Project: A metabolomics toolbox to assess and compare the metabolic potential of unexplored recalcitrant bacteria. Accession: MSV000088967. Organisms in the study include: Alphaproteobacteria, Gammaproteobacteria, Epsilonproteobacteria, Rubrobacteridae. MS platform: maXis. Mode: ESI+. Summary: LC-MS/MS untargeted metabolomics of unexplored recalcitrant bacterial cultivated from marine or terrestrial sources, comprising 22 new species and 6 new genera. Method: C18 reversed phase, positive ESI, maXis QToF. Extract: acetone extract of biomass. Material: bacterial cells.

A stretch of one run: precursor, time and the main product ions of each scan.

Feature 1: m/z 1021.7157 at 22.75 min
	727.4933 <3>
	799.5125 <2>
	1021.7142 <100>

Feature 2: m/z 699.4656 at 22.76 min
	226.9511 <1>
	632.4172 <1>
	665.4500 <1>
	697.4736 <5>
	699.4645 <100>

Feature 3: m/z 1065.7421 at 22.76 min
	771.5229 <4>
	843.5422 <4>
	1065.7402 <100>

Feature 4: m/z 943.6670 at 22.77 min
	661.4131 <1>
	943.6678 <100>

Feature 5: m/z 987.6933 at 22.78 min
	987.6932 <100>

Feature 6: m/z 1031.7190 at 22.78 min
	226.9503 <2>
	749.4594 <2>
	1029.6808 <5>
	1031.7194 <100>

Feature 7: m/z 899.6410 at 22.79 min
	697.4739 <2>
	899.6411 <100>

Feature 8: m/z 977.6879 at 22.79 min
	309.2777 <2>
	683.4692 <2>
	755.4919 <2>
	977.6880 <100>

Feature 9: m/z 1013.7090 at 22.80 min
	733.4703 <1>
	813.5287 <1>
	943.6657 <1>
	1013.7083 <100>

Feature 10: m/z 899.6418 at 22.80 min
	697.4727 <1>
	899.6407 <100>

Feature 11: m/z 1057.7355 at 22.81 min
	777.4948 <2>
	857.5574 <2>
	858.5618 <1>
	1057.7355 <100>

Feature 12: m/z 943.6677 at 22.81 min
	941.6290 <2>
	943.6678 <100>

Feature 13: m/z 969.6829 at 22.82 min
	309.2787 <1>
	689.4423 <1>
	899.6411 <1>
	967.6295 <1>
	969.6828 <100>

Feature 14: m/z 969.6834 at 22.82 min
	689.4439 <1>
	969.6836 <100>

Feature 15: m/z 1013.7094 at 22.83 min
	733.4679 <1>
	1013.7094 <100>

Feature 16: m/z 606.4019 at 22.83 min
	227.2003 <1>
	228.2025 <1>
	265.9630 <1>
	606.4022 <100>

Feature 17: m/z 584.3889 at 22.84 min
	584.3890 <100>

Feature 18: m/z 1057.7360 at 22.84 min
	777.4953 <2>
	857.5567 <2>
	1057.7350 <100>

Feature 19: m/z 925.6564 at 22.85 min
	925.6562 <100>

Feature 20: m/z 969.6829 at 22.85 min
	689.4415 <1>
	967.6314 <1>
	969.6819 <100>

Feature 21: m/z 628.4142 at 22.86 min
	227.2011 <1>
	628.4146 <100>

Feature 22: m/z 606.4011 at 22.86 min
	226.9513 <1>
	227.2012 <1>
	265.9628 <1>
	606.4022 <100>

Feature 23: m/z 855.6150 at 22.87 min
	855.6147 <100>

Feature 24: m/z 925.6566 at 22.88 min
	925.6575 <100>

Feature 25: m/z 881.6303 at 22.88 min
	881.6320 <100>

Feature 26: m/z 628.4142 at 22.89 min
	227.2007 <1>
	307.2643 <1>
	628.4161 <100>

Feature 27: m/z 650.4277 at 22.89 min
	227.2010 <1>
	307.2625 <1>
	650.4282 <100>

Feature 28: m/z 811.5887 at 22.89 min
	90.9768 <2>
	809.5266 <3>
	810.0330 <6>
	811.5895 <100>

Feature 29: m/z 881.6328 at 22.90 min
	881.6310 <100>

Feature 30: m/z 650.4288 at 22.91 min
	227.1996 <2>
	307.2644 <1>
	650.4282 <100>

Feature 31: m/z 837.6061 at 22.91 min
	90.9776 <1>
	226.9522 <1>
	362.9261 <1>
	664.4567 <1>
	835.5654 <1>
	837.6060 <100>

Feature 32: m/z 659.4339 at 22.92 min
	628.4163 <5>
	628.9201 <2>
	656.9448 <2>
	659.4333 <100>

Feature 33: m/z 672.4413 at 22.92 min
	226.9514 <1>
	227.1997 <2>
	265.9614 <2>
	672.4407 <100>

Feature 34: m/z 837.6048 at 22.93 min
	90.9764 <1>
	226.9511 <1>
	362.9249 <1>
	664.4542 <1>
	837.6044 <100>

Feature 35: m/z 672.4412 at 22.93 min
	227.2006 <2>
	265.9630 <1>
	672.4406 <100>

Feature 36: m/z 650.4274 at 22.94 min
	227.2004 <1>
	650.4281 <100>

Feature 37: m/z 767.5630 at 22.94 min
	699.4667 <4>
	765.5042 <100>
	766.0068 <96>
	767.5638 <72>

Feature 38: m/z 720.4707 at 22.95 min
	650.4304 <2>
	654.4296 <2>
	720.4710 <100>

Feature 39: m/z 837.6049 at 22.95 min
	837.6053 <100>

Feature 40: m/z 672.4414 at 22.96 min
	227.2004 <1>
	307.2634 <1>
	672.4414 <100>
